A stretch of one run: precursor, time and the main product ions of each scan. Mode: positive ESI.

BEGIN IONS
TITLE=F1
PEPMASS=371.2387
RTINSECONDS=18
110.0690 9
112.0908 9
118.0853 46
119.0862 5
129.1002 6
167.1165 5
191.0741 19
192.0194 5
194.0207 5
194.1304 20
195.1118 70
196.1148 9
197.1178 6
208.1059 6
220.0657 7
220.1100 7
254.1589 100
255.1629 23
END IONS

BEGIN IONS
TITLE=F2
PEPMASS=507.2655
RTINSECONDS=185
110.0709 100
129.1018 44
132.1009 25
187.1092 22
197.1241 26
201.1287 28
213.1226 64
225.1238 20
226.1182 25
226.1532 25
233.1159 20
244.1324 31
244.1675 67
245.1317 23
266.1581 30
298.1499 25
371.6998 22
507.2625 55
END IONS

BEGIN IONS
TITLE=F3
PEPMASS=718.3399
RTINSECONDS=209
116.0692 18
171.0755 16
229.1530 31
230.1617 17
244.1283 26
253.1318 18
260.1233 59
325.1829 18
341.1822 47
342.1935 17
492.2573 18
511.2927 22
549.2330 18
576.3470 18
646.8044 22
715.3734 31
716.3541 21
718.3457 100
END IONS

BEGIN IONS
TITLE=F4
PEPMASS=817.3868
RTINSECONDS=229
228.1684 13
230.1133 15
244.1295 100
245.1293 29
440.2490 50
441.2535 19
451.2864 13
535.3117 16
652.3979 17
694.4223 19
695.4105 24
727.2170 49
728.2192 14
730.4062 12
778.4298 17
814.4485 32
815.4532 50
817.3879 17
END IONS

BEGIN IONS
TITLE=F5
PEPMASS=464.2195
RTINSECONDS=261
120.0825 14
127.0863 15
174.0569 18
199.1070 15
229.1574 14
234.1418 16
239.1233 16
241.9876 14
333.1505 17
338.2264 16
345.1386 14
358.1467 14
391.6771 14
407.6751 100
408.1741 57
408.6822 42
451.7557 17
464.2203 21
END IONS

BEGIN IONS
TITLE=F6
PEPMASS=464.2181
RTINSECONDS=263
86.0999 16
110.0718 15
184.0750 14
185.0959 14
246.2208 14
340.0898 13
377.1820 16
386.6651 14
407.6775 100
408.1751 69
408.2225 19
408.6812 18
409.1750 19
409.6729 22
410.1670 17
415.1966 27
452.5417 14
464.2146 42
END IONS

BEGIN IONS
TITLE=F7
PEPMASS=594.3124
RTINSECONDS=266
168.1346 16
227.1079 21
229.1490 19
242.1496 14
244.1281 37
245.1145 100
246.1210 23
262.1032 14
342.1796 17
354.1074 16
364.1696 19
377.1705 17
455.2697 20
485.2235 14
535.5192 14
537.3748 21
583.3255 56
584.3198 16
END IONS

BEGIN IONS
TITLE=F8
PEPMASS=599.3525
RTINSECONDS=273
120.0847 18
197.1318 13
213.0900 14
217.1401 16
230.1165 18
296.2008 22
331.1633 26
342.1854 14
360.1937 15
363.7194 13
367.2751 19
376.2210 23
396.2852 14
473.2795 100
474.2840 41
475.2942 13
496.3108 11
573.3586 12
END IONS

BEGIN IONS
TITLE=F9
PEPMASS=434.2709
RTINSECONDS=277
120.0824 14
132.1019 16
156.0861 12
169.1357 23
184.1397 33
197.1287 46
278.0175 12
279.1738 14
295.1849 17
296.1958 100
297.1963 29
314.1900 11
320.1364 11
365.2525 21
367.2691 31
393.2437 22
395.2650 94
396.2708 19
END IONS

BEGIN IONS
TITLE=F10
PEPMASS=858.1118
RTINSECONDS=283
127.0369 18
201.1231 17
230.1086 28
244.1356 19
245.1127 100
245.1425 19
246.1242 17
356.1674 17
433.1774 17
468.2419 17
523.2880 17
525.2180 18
583.3228 37
586.3641 17
614.2714 17
789.7034 19
790.5192 22
828.4323 20
END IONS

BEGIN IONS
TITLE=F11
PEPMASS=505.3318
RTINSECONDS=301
115.0825 9
116.0679 9
174.1283 10
201.1257 8
212.1263 9
214.0968 11
219.1702 14
228.9807 9
256.9531 11
280.1026 9
286.9679 9
290.1862 8
302.1381 8
317.8990 8
415.2706 8
433.0653 9
460.2320 9
505.3329 100
END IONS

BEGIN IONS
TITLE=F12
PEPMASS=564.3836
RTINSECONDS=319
120.0770 67
194.9436 87
204.8986 88
217.0155 77
229.1433 95
284.9276 68
332.6917 100
359.9855 63
363.0282 72
374.1993 77
377.0229 65
406.3085 71
456.9543 68
469.0337 71
545.2599 83
553.2266 79
562.1368 69
562.5893 93
END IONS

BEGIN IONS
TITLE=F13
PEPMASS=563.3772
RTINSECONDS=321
83.0661 13
159.0681 12
213.0482 11
236.2116 15
264.0763 13
295.1721 11
325.7126 13
341.0434 11
370.1725 14
372.8892 11
377.9233 14
425.0937 13
436.8717 12
449.0719 13
451.0878 12
456.9672 14
471.1587 12
563.3742 100
END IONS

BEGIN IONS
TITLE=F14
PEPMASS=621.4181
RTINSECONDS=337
117.0188 8
118.1008 8
187.1463 8
203.9695 10
219.1001 7
244.1323 9
302.8863 9
326.7111 12
337.2072 7
340.8382 7
350.2648 8
385.1929 7
406.2730 7
467.0989 8
540.0048 8
545.1168 8
558.0210 11
621.4144 100
END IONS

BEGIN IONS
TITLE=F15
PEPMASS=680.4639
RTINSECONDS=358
116.0722 25
151.0068 28
175.0293 22
176.8752 23
203.0333 19
285.1826 18
313.1287 22
365.0307 21
369.9658 21
411.2036 21
458.8812 25
464.0955 24
465.2182 18
476.2726 19
496.9832 31
498.3402 26
635.6297 26
680.4583 100
END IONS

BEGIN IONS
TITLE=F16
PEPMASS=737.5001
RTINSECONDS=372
117.0961 9
130.9951 11
133.0875 11
191.0222 9
233.1814 12
324.2398 9
377.0737 10
404.0638 9
415.1923 11
437.1874 13
438.1908 16
484.8142 9
509.0213 9
566.8271 9
570.2446 9
591.1299 12
695.4648 11
737.5009 100
END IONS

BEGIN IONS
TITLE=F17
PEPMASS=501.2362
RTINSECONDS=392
149.0096 12
197.0557 12
256.0710 15
296.0706 13
303.2455 12
317.1444 26
318.1450 19
333.2209 14
334.6886 12
335.1485 100
336.1499 14
353.1201 12
353.1625 65
354.1648 16
355.1884 15
367.2176 13
409.1879 29
410.1893 21
END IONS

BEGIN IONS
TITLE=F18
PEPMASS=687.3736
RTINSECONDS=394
151.1310 12
255.0409 13
272.0198 13
295.2224 14
319.1401 14
323.1561 21
335.1501 41
353.1635 24
409.1891 100
410.1908 23
413.1842 16
465.1227 13
472.0983 14
517.0930 13
528.1224 14
545.4533 12
549.4995 22
550.5676 13
END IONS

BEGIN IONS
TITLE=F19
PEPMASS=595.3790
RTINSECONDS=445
109.0977 17
134.0203 20
301.1406 36
310.3107 19
317.1168 22
319.2240 100
353.2026 17
355.2417 16
372.0301 19
385.1850 20
389.0454 18
395.4313 19
404.7876 18
450.1978 18
469.2968 21
483.2356 17
517.3663 17
595.3771 95
END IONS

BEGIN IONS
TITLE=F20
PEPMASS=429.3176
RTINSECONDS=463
117.0551 11
130.0728 10
135.0831 11
144.0747 8
150.0190 13
162.0807 13
173.0126 8
232.8807 9
245.1796 9
280.2556 10
311.2845 10
321.2110 9
324.3232 12
326.0457 10
355.2091 12
371.1635 10
427.2314 8
429.3157 100
END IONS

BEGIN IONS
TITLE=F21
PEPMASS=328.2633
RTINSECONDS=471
79.0557 13
91.9164 8
151.0929 8
159.0648 21
160.0734 8
172.0749 9
172.9480 10
173.0802 9
183.0708 10
184.0729 13
186.2224 12
221.1297 8
222.8802 11
230.8687 10
239.1391 9
242.1582 11
326.3812 12
328.2645 100
END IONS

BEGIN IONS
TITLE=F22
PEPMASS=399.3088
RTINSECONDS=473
132.1031 10
135.0000 9
146.0549 14
176.0645 10
196.0332 11
210.1478 10
230.2551 13
267.1021 9
287.0018 9
296.2832 11
312.2957 9
340.3058 11
343.1281 9
366.2245 13
372.0835 10
379.3076 12
397.2436 10
399.3075 100
END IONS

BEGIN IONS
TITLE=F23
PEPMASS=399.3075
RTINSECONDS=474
83.0878 9
109.0644 12
176.0671 8
179.0658 10
179.9634 12
223.1496 15
256.8386 11
267.0273 9
282.8844 8
285.0988 9
326.3442 12
327.1779 8
338.3137 9
343.1685 13
390.7211 9
397.2356 13
397.2910 8
399.3055 100
END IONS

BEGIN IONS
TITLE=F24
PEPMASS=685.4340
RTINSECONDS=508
150.9016 7
184.9035 6
225.8509 9
249.1298 5
272.9753 5
273.7148 7
353.2148 5
353.2657 93
354.2697 21
355.2685 5
356.2886 6
497.2620 5
547.4727 7
572.2059 6
609.4024 6
629.4296 6
683.4351 6
685.4345 100
END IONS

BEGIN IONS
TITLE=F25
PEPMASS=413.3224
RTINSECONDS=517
142.9388 5
150.0288 7
158.0642 10
169.1308 10
191.1100 10
195.1712 5
296.8958 7
308.0139 5
311.3127 6
343.2347 5
352.3545 8
367.1607 5
371.1559 8
394.1703 7
413.3235 100
END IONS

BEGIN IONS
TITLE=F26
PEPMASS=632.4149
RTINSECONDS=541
118.1007 20
147.1187 17
213.0510 16
251.0919 15
255.0480 17
279.1553 13
291.2325 15
377.0697 14
385.1729 13
428.8686 16
459.2492 17
520.2867 25
572.3956 15
573.3912 15
616.1992 14
629.4080 19
630.4018 13
632.4128 100
END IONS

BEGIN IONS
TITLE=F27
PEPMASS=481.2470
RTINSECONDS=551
101.0538 14
171.0804 28
195.8686 13
205.1917 20
244.1409 14
275.0818 20
309.1240 17
313.1459 15
319.1299 14
346.2498 13
352.2123 17
365.2668 15
413.2697 15
461.3027 14
464.3048 18
479.3181 13
479.5358 14
481.2446 100
END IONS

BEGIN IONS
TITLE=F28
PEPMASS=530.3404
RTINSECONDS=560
97.1024 53
124.1028 57
149.0561 46
172.1114 55
179.2037 43
211.0704 53
237.0733 41
243.0144 46
273.1589 38
294.0147 40
297.1282 54
297.1864 42
324.8118 41
341.1893 40
367.3352 48
371.1513 38
527.3950 42
530.3370 100
END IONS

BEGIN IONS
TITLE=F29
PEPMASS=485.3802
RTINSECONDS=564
90.9788 10
91.0509 11
120.0029 8
123.0776 8
179.0817 11
191.1513 12
222.1262 9
231.0944 9
249.1488 10
263.1788 9
265.1530 9
280.2025 11
284.8000 9
347.1794 8
352.8622 8
373.1040 9
483.2568 9
485.3818 100
END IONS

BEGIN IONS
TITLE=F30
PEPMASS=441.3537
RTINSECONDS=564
77.0427 21
119.9528 11
125.0927 17
178.9008 15
180.9754 15
184.8852 30
214.2511 13
257.1094 13
259.2367 13
273.0773 13
333.1849 15
363.2781 19
400.2683 14
438.4977 18
439.1431 12
439.2806 13
439.6974 13
441.3541 100
END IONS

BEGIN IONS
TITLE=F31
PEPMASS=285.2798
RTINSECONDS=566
97.1006 45
107.0598 46
147.0728 57
164.8255 61
173.8294 65
174.0607 54
175.0612 59
186.0507 100
186.0787 84
188.0767 54
189.0769 66
200.0671 31
210.8802 41
233.8920 51
240.2708 36
241.2301 38
244.1473 45
END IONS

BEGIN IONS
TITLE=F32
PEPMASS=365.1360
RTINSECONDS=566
79.0536 64
81.0688 100
111.0853 65
149.1316 69
184.8874 41
223.0960 60
298.6761 49
312.3798 58
317.8388 41
322.2451 43
334.8706 44
338.1965 51
338.3611 55
345.2041 70
352.3992 62
355.7733 40
363.1681 38
363.1946 55
END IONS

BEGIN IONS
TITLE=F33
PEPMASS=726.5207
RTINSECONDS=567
157.1285 5
175.1352 6
186.1245 7
215.1431 4
244.1619 4
291.2204 4
360.7556 3
398.6991 4
439.8644 3
468.1891 4
546.3702 4
561.4444 4
664.4589 4
685.4350 100
685.5472 6
686.4415 53
687.4496 7
721.0005 4
END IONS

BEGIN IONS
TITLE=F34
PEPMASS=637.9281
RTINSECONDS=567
87.0436 100
117.0908 32
200.1236 33
203.1264 43
221.1349 37
226.9580 35
258.1625 32
261.1749 47
271.1100 50
281.2919 29
310.8256 34
334.1699 61
335.1683 32
350.1752 31
384.9624 30
597.1967 29
635.3688 45
636.4008 47
END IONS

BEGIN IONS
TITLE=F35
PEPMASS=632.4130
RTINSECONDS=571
90.9788 15
180.0939 13
193.0965 14
218.1515 14
241.8943 14
242.8537 14
262.1425 43
269.9849 13
298.7792 14
373.2575 13
374.1106 15
460.2646 17
518.2747 27
572.3890 25
573.4004 14
573.4670 14
630.3867 24
632.4075 100
END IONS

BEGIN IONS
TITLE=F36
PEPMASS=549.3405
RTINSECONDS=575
109.1040 49
123.0426 57
137.0637 100
139.0726 49
157.0938 53
165.0541 82
183.0633 80
186.8038 46
214.0274 51
247.2139 45
298.3446 72
377.2548 39
407.2272 45
493.5864 42
509.9910 39
518.0767 45
546.3909 86
549.3380 54
END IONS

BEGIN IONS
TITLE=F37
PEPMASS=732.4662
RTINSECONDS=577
87.0609 16
215.1161 14
260.1634 24
306.1698 23
307.1752 25
395.9290 17
401.2671 17
467.2270 17
575.4254 16
674.5386 15
687.4426 29
688.4484 24
699.9642 14
728.5001 32
729.7644 17
730.0067 17
730.4396 24
732.4628 100
END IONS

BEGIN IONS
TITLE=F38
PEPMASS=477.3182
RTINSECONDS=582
98.0688 15
143.1053 14
153.0564 44
160.1178 15
185.1607 13
211.0479 13
231.1156 13
242.1760 16
305.1756 13
307.1145 12
311.2948 18
344.3296 12
347.1906 14
361.2502 12
365.1889 56
474.3182 12
475.3969 15
477.3191 100
END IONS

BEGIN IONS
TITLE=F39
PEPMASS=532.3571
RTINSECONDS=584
140.0658 15
144.0797 16
166.0863 16
234.1091 20
239.2307 12
283.2692 11
341.3262 14
343.2718 12
362.1653 12
394.3329 14
461.2950 11
463.2954 14
472.3548 11
475.2843 14
489.6718 12
529.3137 12
529.4042 11
532.3585 100
END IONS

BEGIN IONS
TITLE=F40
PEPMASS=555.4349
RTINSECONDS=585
163.1148 18
190.1237 24
206.1191 23
208.1288 37
218.1138 18
234.1115 48
236.1005 15
236.1276 97
252.1245 46
254.1374 100
303.1553 32
320.1969 21
370.8883 17
386.2251 29
446.2499 17
448.2641 16
498.3565 28
500.3730 17
END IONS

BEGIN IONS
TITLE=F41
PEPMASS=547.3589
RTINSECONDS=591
89.0588 14
157.0828 100
158.0864 26
172.9919 11
255.2482 13
282.2763 16
291.1830 13
301.1370 15
339.0675 11
392.3222 13
405.3555 12
409.3962 14
410.6801 11
413.2671 81
414.2688 29
414.3219 14
445.3683 12
461.2822 13
END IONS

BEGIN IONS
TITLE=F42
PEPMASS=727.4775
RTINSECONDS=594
117.0896 8
151.0409 8
165.0145 8
200.1233 8
204.1309 8
235.1493 9
337.1029 45
339.1843 8
361.1479 8
413.2671 12
555.3399 8
611.8835 8
669.0099 8
685.4343 100
686.4354 48
687.4354 10
688.4463 10
727.4811 50
END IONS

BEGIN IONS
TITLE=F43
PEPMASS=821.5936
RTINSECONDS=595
175.1295 16
178.1174 8
203.1269 8
215.1483 11
357.7110 9
359.3029 10
359.7404 13
384.8842 9
392.1960 9
423.0181 10
488.3044 10
499.1173 10
510.3809 9
547.1648 9
583.3737 9
620.3959 9
784.3438 9
821.5969 100
END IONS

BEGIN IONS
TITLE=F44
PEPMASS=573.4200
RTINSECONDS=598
89.0249 9
99.0416 9
167.0635 9
177.0796 17
195.0709 9
220.0892 16
247.1033 15
248.0825 10
268.1650 10
287.1697 9
331.2372 11
377.3277 10
400.2484 14
461.2995 21
527.3528 10
571.3916 12
571.4184 19
573.4183 100
END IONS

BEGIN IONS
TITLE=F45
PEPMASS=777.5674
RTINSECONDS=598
86.0970 14
117.0910 44
131.0334 12
133.0413 12
175.1343 19
185.8887 12
186.1251 13
215.1479 14
233.1778 13
302.1938 12
342.2221 17
389.2506 16
390.2662 12
409.2583 12
505.3318 16
564.4099 13
757.5399 13
777.5645 100
END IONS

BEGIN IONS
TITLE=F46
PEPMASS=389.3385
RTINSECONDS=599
101.0580 11
105.0679 11
117.0703 14
121.0068 13
121.0294 14
133.0691 12
149.0236 100
150.0233 13
151.0582 15
177.0499 14
186.0192 13
204.0885 13
219.2146 14
237.9962 16
241.1007 13
342.2047 27
387.2020 39
387.2359 21
END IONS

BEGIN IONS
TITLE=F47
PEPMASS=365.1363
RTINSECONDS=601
124.1121 89
179.9609 95
183.1709 56
185.2069 74
197.0506 60
200.1940 96
235.0919 100
240.2312 100
243.1672 56
266.2324 75
307.1463 67
324.3246 47
325.2073 72
363.1537 84
363.3128 95
365.1377 67
END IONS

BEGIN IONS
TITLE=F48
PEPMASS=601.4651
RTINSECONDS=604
87.0453 6
193.0416 6
209.1204 7
227.1258 7
253.1438 7
267.1478 7
276.1149 6
307.2263 7
313.1924 6
322.1600 10
332.2159 7
342.2194 7
355.0956 6
424.9382 7
519.2490 7
578.7979 6
599.4609 6
601.4647 100
END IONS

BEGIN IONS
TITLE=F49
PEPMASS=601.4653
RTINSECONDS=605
117.0920 5
130.1728 5
133.0876 6
139.1079 5
157.0912 5
207.1359 5
226.1144 5
226.9552 5
299.0685 6
322.1628 6
337.1634 6
367.2452 5
380.2538 5
389.2619 6
413.2345 5
435.3380 5
598.4416 6
601.4652 100
END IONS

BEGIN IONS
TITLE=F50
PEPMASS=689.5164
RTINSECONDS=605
81.0708 17
89.0589 21
95.0865 20
135.1160 18
175.1348 19
190.9025 17
219.2110 18
303.1909 20
386.7590 19
400.2212 18
549.4827 47
550.4946 27
551.5036 25
555.3288 18
632.4631 22
686.4279 46
687.4435 22
689.5189 100
END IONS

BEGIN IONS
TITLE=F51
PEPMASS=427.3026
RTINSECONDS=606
64.9694 13
85.0088 13
140.0683 12
167.0563 13
181.0747 12
182.0980 17
184.8914 19
189.0029 12
190.0401 16
203.0478 18
265.2117 12
267.0927 18
324.3224 25
381.2702 13
386.3252 12
391.3427 14
408.4115 12
427.3037 100
END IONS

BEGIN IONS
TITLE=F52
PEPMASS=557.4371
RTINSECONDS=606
87.0441 3
124.0898 3
137.1356 3
184.8858 5
185.2176 3
205.0323 3
294.2403 4
337.3088 3
337.9700 3
345.1562 3
379.9392 4
453.2307 3
456.8224 3
489.2359 3
489.4074 3
555.3679 3
555.7448 3
557.4397 100
END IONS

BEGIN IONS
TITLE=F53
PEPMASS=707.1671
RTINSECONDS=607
175.1003 32
224.0650 30
249.0829 32
282.0469 37
299.0611 67
355.0713 59
356.0604 37
357.0667 95
361.0329 32
371.0976 35
373.1018 39
491.3267 29
564.4878 34
703.4825 31
704.4756 33
704.9696 33
705.4675 54
707.1699 100
END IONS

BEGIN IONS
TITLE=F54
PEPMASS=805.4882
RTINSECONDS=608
117.0888 15
149.0588 23
324.1978 10
415.1737 65
416.1841 10
471.2363 61
472.2415 22
527.2984 100
528.3036 18
563.2280 26
581.2334 11
582.2393 15
583.3595 16
619.2924 13
675.3533 11
676.3528 10
731.4207 10
803.5825 15
END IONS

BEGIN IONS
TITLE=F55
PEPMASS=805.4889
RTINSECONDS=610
131.0331 13
163.1108 16
186.1274 12
219.0613 12
267.1213 20
324.2000 14
415.1700 100
416.1773 16
471.2357 68
472.2429 28
527.2972 69
528.3068 30
528.3564 19
563.2285 33
581.2388 21
619.2952 16
675.3506 13
732.4108 14
END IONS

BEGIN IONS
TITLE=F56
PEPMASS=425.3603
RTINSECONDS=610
95.0857 3
118.9664 2
121.9137 3
132.1054 3
162.9094 2
166.0991 2
173.1226 2
174.0891 2
184.8875 2
227.0956 2
258.1815 3
317.3501 2
334.7617 2
365.1371 2
368.4265 2
389.3234 2
416.7774 2
425.3590 100
END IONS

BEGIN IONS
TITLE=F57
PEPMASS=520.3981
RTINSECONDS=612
107.0887 19
121.1227 17
149.0565 15
191.1067 26
192.1117 34
198.1682 15
232.1327 20
250.1443 100
252.1562 17
278.1409 23
284.2971 16
296.1472 35
407.2587 16
408.2726 16
415.2489 16
473.2667 19
517.3419 17
520.3987 40
END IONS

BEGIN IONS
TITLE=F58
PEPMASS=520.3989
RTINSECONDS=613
132.1054 11
137.1310 11
145.1075 11
149.0249 15
149.0942 20
190.1228 16
191.1053 30
204.1197 13
232.1303 33
250.1446 100
251.1469 32
278.1420 27
279.1436 14
296.1482 31
297.1486 19
298.3500 16
408.2782 11
520.3975 45
END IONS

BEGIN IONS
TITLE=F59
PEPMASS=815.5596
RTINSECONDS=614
101.0919 25
115.0731 29
117.0915 43
149.9899 24
162.9018 26
175.1347 25
186.1228 45
197.1117 24
206.1396 51
215.1433 73
244.1620 62
260.1721 25
287.1769 27
302.7129 27
303.2181 27
361.8398 29
797.0382 29
815.5597 100
END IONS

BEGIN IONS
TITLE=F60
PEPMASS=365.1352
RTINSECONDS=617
108.0020 73
109.0977 90
131.0111 56
162.0481 33
167.0820 100
180.0436 62
184.8904 81
210.2690 60
220.1193 92
243.1021 79
268.1853 62
326.3446 59
343.3530 69
349.3241 77
351.2998 75
363.1611 73
363.3051 66
END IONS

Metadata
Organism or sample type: Pseudomonas aeruginosa
Instrument: maXis
Preparation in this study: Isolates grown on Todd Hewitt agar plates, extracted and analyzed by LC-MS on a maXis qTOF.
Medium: Todd Hewitt agar
Material: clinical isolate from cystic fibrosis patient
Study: CF Strains Todd Hewitt Agar
Tags: Cystic fibrosis, bacterial isolates
Repository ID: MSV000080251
